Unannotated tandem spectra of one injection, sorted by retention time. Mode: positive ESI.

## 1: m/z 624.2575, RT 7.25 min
major	622.0336
moderate	540.0103
minor	331.9585	393.9769	413.9796	415.9754	455.9913	457.9849	475.9997	477.9960	540.2437	541.0132	545.2258	558.0225	567.2254	605.2463	607.2600	624.2582

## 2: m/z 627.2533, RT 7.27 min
major	540.2438	567.2314	624.0415	625.2719	627.2538
moderate	123.0423	505.2259	523.2384	524.2468	541.2477	547.2392	568.2353	575.2349	606.2401	607.2581	609.2377	610.2482	624.2589

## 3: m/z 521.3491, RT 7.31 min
major	521.3497
minor	107.0870	123.0420	129.1042	179.0658	181.0819	237.1499	267.1210	272.1194	450.2149	518.3688	519.3278	519.3956

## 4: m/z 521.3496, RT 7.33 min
major	521.3476
minor	123.0409	137.0580	177.1321	193.0795	195.0997	223.0924	232.1048	259.1206	450.2054	518.3903	519.3327	519.3818

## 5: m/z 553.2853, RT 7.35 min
major	551.2699	553.2845
minor	123.0406	237.1101	295.1535	478.2440	479.2408	481.2982	482.3062	521.2485	523.2713	525.2858	526.2918	533.2573	534.2649	535.2747	536.2755	551.3636

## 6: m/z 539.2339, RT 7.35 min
major	539.2340
moderate	467.2479	495.2435	496.2454	511.2375	512.2413
minor	409.2356	422.2121	449.2364	451.2212	452.2245	466.2365	468.2484	493.2289	510.2301	521.2164	522.2278	537.2480

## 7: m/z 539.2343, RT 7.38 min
major	539.2339
moderate	467.2479	495.2432	511.2365	512.2389
minor	283.2645	295.1548	340.3302	422.2143	449.2383	451.2149	468.2535	477.2328	493.2220	496.2472	510.2327	513.2427	521.2291

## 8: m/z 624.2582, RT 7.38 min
major	622.0343
moderate	540.0101	545.2236
minor	322.2741	393.9725	413.9808	415.9736	475.9965	477.9921	499.2184	529.2274	546.2258	558.0211	573.2181	574.2197	605.2448	606.2464	624.2585

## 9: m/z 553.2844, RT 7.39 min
major	553.2853
moderate	551.2690
minor	133.0871	197.0793	209.0809	237.1107	251.1248	267.1228	463.2528	478.2451	481.2960	523.2758	524.2498	525.2913	526.3021	533.2643	535.2794	551.3760

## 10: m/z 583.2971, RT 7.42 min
major	581.2454	583.2978
moderate	537.2541	553.2488
minor	107.0855	123.0419	137.0551	181.0826	193.0845	237.1099	311.1421	523.2283	524.2446	538.2521	554.2519	555.2902	565.2498	581.3931

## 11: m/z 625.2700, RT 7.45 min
major	622.0336
moderate	540.0099	623.0381
minor	331.9577	393.9738	413.9798	415.9757	455.9901	476.0015	477.9917	541.0074	545.2233	547.2378	558.0208	605.2450	607.2556	623.2563	625.2731

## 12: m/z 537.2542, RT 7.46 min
major	537.2547
moderate	464.2255
minor	408.2353	435.1906	436.2289	440.2247	441.2286	465.2283	466.2338	477.2352	478.2347	481.2648	491.2505	509.2606	510.2624	519.2435	520.2461	522.2354

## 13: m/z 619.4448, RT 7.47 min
major	540.0116	619.4452
moderate	289.9436	393.9722	415.9724	455.9907	475.9974	477.9931	558.0231
minor	287.9467	311.9496	331.9608	351.9637	353.9608	413.9821	541.0077	545.2173	563.2101

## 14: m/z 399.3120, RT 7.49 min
major	399.3112
moderate	161.1329	273.2220
minor	95.0834	107.0856	123.0812	131.0866	133.1008	145.1026	147.1167	150.1335	159.1180	163.1492	175.1125	201.1642	209.0750	255.2099	269.1932

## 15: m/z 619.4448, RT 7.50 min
major	540.0110	619.4456
moderate	331.9566	393.9758	413.9810	415.9786	455.9914	476.0005	477.9927	558.0204
minor	125.9930	289.9450	309.9538	351.9625	353.9620	395.9726	541.0104	545.2240

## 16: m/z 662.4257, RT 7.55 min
major	589.3634	662.4226
moderate	462.2613	476.2766	590.3698	659.4342
minor	123.0425	222.1108	263.1362	277.1521	363.1927	377.2007	435.2452	477.2809	534.3224	548.3337	549.3458	660.4377

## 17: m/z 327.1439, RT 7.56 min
major	186.2230
moderate	67.0535	69.0689	95.0869	109.1014	137.0563	183.0654	187.2270	221.1158	237.1109	255.1254	267.1624	303.1890	325.2076

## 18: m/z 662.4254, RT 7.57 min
major	589.3632	662.4221
moderate	462.2627	476.2760	590.3658	659.4349
minor	222.1102	263.1380	335.1933	377.2072	435.2511	463.2676	477.2800	534.3190	548.3357	591.3711	605.3599	660.4343

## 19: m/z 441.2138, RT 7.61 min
major	123.0434	135.1176	179.0694	179.1049	181.0808	197.0804	209.0800	235.1330	237.1106	251.1262	267.1232	439.1907	439.2390	441.2147
moderate	164.0798	195.1015	203.1826	223.0955

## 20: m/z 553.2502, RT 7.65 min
major	551.2697	553.2499
moderate	478.2405	509.2593	525.2542
minor	422.2501	454.2413	463.2538	479.2449	481.2639	482.2668	491.2483	510.2626	523.2750	524.2476	526.2579	535.2399	536.2429

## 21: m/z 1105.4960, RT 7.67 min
major	551.2703	552.2733
moderate	553.2720
minor	554.2583

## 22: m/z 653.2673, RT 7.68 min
major	566.2579
moderate	551.2351	565.2444	567.2603	568.2690	577.2225	593.2448	594.2422	621.2421	653.2632
minor	493.2341	517.2244	561.2198	564.2415	575.2351	578.2264	595.2675	635.2682

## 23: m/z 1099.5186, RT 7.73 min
major	551.2693
moderate	549.2537	552.2725	553.2562
minor	550.2571	551.1671	554.2524

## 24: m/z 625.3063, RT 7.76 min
major	622.0345
moderate	540.0114	623.0374	625.3066
minor	331.9591	393.9741	455.9934	475.9979	477.9936	479.2482	541.0137	552.2780	553.2852	558.0250	565.2865	566.2908	581.2821	623.2554

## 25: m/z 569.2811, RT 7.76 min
major	567.2644	569.2814
moderate	523.2753	524.2755	525.2929	541.2866	549.2551	551.2700
minor	467.2522	495.2720	497.2920	526.2581	526.2963	538.2649	539.2667	540.2787	550.2590	552.2756

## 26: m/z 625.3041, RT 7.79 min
major	622.0340
moderate	540.0090	623.0358	625.3038
minor	393.9746	413.9823	455.9927	475.9968	477.9920	493.2255	538.2590	541.0132	552.2786	553.2870	558.0214	565.2821	581.2809	582.2823

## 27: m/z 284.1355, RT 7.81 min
major	190.1004	196.1006	203.1079	216.0990	218.1319	230.0960	231.1208	240.1271	252.1269
moderate	195.0920	197.1072	202.0996	204.1144	210.1149	217.1062	224.1127	238.1248	239.1359

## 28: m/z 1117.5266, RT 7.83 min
major	567.2646
moderate	551.2701	568.2682
minor	549.2569	550.2548	552.2768	553.2697	569.2695	570.2711

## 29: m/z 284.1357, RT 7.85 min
major	190.1002	196.1001	202.1000	203.1085	204.1151	210.1158	216.0984	217.1064	218.1315	230.0952	231.1204	240.1266	252.1262
moderate	195.0932	197.1069	212.1322	224.1130	232.1286

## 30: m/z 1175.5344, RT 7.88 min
major	567.2653	609.2766	625.2701
moderate	551.2700	568.2677	610.2767	626.2766	627.2786
minor	123.0398	521.2548	538.2659	552.2722	553.2779	565.2750	569.2753	593.2660	611.2849	647.2483

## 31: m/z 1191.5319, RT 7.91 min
major	567.2653	625.2702
moderate	568.2681	569.2673	626.2765
minor	537.2535	538.2597	565.2801	566.2503	581.2819	603.2651	607.2615	609.2720	627.2825	647.2478	648.2595	669.2369	691.2261

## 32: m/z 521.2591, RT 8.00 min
major	521.2588
moderate	519.2651
minor	307.1116	363.1754	433.2060	434.2455	448.2297	449.2349	449.2733	461.2364	462.2456	463.2496	478.2428	493.2660	494.2669	506.2338

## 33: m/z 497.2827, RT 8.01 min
major	497.2839
moderate	295.1501	441.2192	495.3407
minor	123.0417	137.0564	179.0678	193.0844	195.0987	197.0772	209.0799	235.1306	237.1104	249.1209	351.1779	385.1599	442.2244	495.2574

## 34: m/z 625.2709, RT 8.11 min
major	622.0333
moderate	538.2614	540.0110	623.0377	625.2708
minor	393.9749	455.9898	466.2395	475.9981	477.9921	493.2643	521.2593	522.2631	539.2668	541.0133	558.0175	565.2506	566.2526

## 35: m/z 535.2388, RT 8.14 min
major	535.2383
moderate	489.2316
minor	123.0429	221.1200	235.1303	251.0528	307.1135	363.1741	448.2636	463.2513	475.2121	476.2177	477.2259	490.2430	491.2458	497.2851	507.2477	533.3460

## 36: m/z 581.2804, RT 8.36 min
major	581.2801
moderate	550.2615
minor	123.0414	209.0787	237.1105	477.2378	491.2470	494.2672	521.2618	522.2640	523.2698	549.2549	551.2650	552.2695	553.2841	554.2846	555.2952	579.2368

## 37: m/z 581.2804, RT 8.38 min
major	581.2803
moderate	550.2623
minor	463.2520	477.2341	477.2693	478.2410	479.2516	493.2301	494.2664	521.2587	522.2617	526.2632	537.2937	549.2542	551.2656	552.2726	553.2853	554.2906

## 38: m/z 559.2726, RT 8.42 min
major	557.2535	559.2742
moderate	123.0420	181.0834	235.1262	237.1110	295.1507	311.1466	541.2635	557.3091
minor	95.0862	137.0593	195.1046	197.0768	209.0800	251.1276	323.1454	515.2804

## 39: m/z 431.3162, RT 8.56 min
major	431.3165
minor	107.0866	109.0669	123.0412	123.0817	139.0735	371.1851	429.2137

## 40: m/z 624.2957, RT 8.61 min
major	622.0329
moderate	540.0096	545.2591
minor	393.9732	413.9782	415.9745	455.9902	475.9962	477.9924	541.0168	546.2624	547.2693	558.0231	573.2567	574.2575	605.2801	606.2867	624.2928

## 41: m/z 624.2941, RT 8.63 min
major	622.0325
moderate	540.0101
minor	331.9569	393.9766	413.9819	415.9742	455.9914	475.9970	477.9918	541.0140	545.2578	546.2617	558.0213	573.2565	574.2583	605.2809	606.2841	624.2943

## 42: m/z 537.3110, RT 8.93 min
major	537.3129
moderate	237.1098	535.2721
minor	123.0426	165.0516	179.0674	184.8846	195.1009	235.1311	249.1145	251.1274	267.1242	282.2782	293.1388	295.1513	307.1537	351.1839	421.2139

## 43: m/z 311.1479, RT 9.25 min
major	83.0852	88.0750	97.0634	97.0994	105.0698	109.0661	121.0637	123.0781	125.0974	179.0662	181.0827	184.8874	221.1164	237.1116	251.1243	309.1359	309.1679	311.1485

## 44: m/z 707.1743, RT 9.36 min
major	707.1735
minor	123.0404	163.0707	181.0854	193.0830	197.0808	209.0784	235.1290	255.1166	279.1190	295.1504	300.0582	311.1532	351.1772	355.0789	369.1920	383.1716	705.3752

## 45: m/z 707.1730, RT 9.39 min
major	707.1725
minor	123.0424	137.0958	181.0852	193.0865	195.0989	225.0603	237.1076	299.0603	301.0577	319.1930	355.0751	356.0769	357.0681	361.0297	367.1759	373.1002	705.3687

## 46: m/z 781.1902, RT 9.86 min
major	781.1937
moderate	123.0401	197.0766
minor	195.0983	211.0956	221.1176	237.1119	238.1123	251.1283	277.1404	295.1488	311.1481	353.1654	355.0743	365.1936	381.1877	407.2075	441.2149

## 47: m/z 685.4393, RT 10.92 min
major	685.4396
minor	123.0400	137.0565	181.0828	193.0828	195.0985	209.0783	223.0934	237.1104	251.1265	293.1364	295.1519	311.1463	323.1480	369.1905	381.1917	683.3538	683.4362

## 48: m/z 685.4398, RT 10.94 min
major	685.4404
minor	123.0405	137.0585	181.0846	195.0997	197.0733	209.0778	226.9503	237.1097	251.1252	267.1182	295.1528	311.1458	323.1470	325.1600	329.1559	369.1859	425.2193

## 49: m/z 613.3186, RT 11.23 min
major	123.0411	137.0570	181.0837	195.1009	209.0780	237.1100	295.1506	311.1487	613.3246
moderate	193.0829	197.0791	251.1238	253.1050	277.1411	323.1508	325.1612	329.1555	351.1796

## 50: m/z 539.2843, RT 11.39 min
major	282.2802
moderate	123.0403	193.0831	195.1000	237.1083	281.2976	283.2808	295.1519	299.3047	537.2645	539.2828
minor	137.0560	179.0660	181.0824	197.0786	223.0951	235.1310	537.3035

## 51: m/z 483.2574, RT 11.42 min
major	123.0407	195.0991	209.0802	237.1091
moderate	121.0611	137.0566	179.0672	181.0831	193.0812	197.0779	235.1300	293.1374	295.1521	351.1792	353.1961	481.2448	481.2740	483.2588

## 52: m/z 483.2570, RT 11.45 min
major	123.0420	179.0680	181.0828	237.1103	295.1546	483.2550
moderate	177.0871	195.0993	209.0771	221.1172	223.0936	235.1311	251.1243	293.1360	309.1672	351.1782	481.2400	481.2730

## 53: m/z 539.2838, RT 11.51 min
major	123.0404	195.0983	237.1104	282.2790
moderate	163.0736	181.0827	193.0851	197.0769	209.0778	235.1313	263.1233	283.2848	293.1356	295.1494	299.3071	351.1794	537.2689	537.3337

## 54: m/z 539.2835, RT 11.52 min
major	237.1084	282.2803
moderate	123.0408	137.0574	177.0884	181.0829	193.0832	195.0981	223.0936	235.1302	251.1232	283.2805	293.1372	295.1532	351.1767	409.2195	537.2668	539.2854

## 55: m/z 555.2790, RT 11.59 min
major	123.0409	137.0559	158.9635	181.0844	195.1006	197.0774	209.0796	237.1100	295.1508
moderate	179.0661	193.0831	223.0950	226.9516	235.1282	267.1207	353.1923	552.6367	553.2954

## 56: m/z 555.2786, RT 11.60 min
major	123.0406	179.0658	181.0822	193.0820	195.0990	221.1141	237.1087	251.1256	295.1544	311.1495	552.6402	553.2894
moderate	137.0561	197.0789	209.0784	235.1302	365.1949	369.1872

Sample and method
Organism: Ceratotherium simum simum
MS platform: maXis
Preparation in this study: Fecal samples extracted with methanol; C18 reversed-phase UHPLC on Bruker maXis QTOF, positive mode LC-MS/MS.
Sample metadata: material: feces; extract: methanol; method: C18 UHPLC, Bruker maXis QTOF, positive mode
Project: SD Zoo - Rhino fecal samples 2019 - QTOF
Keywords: rhino, transition, fecal metabolome
MassIVE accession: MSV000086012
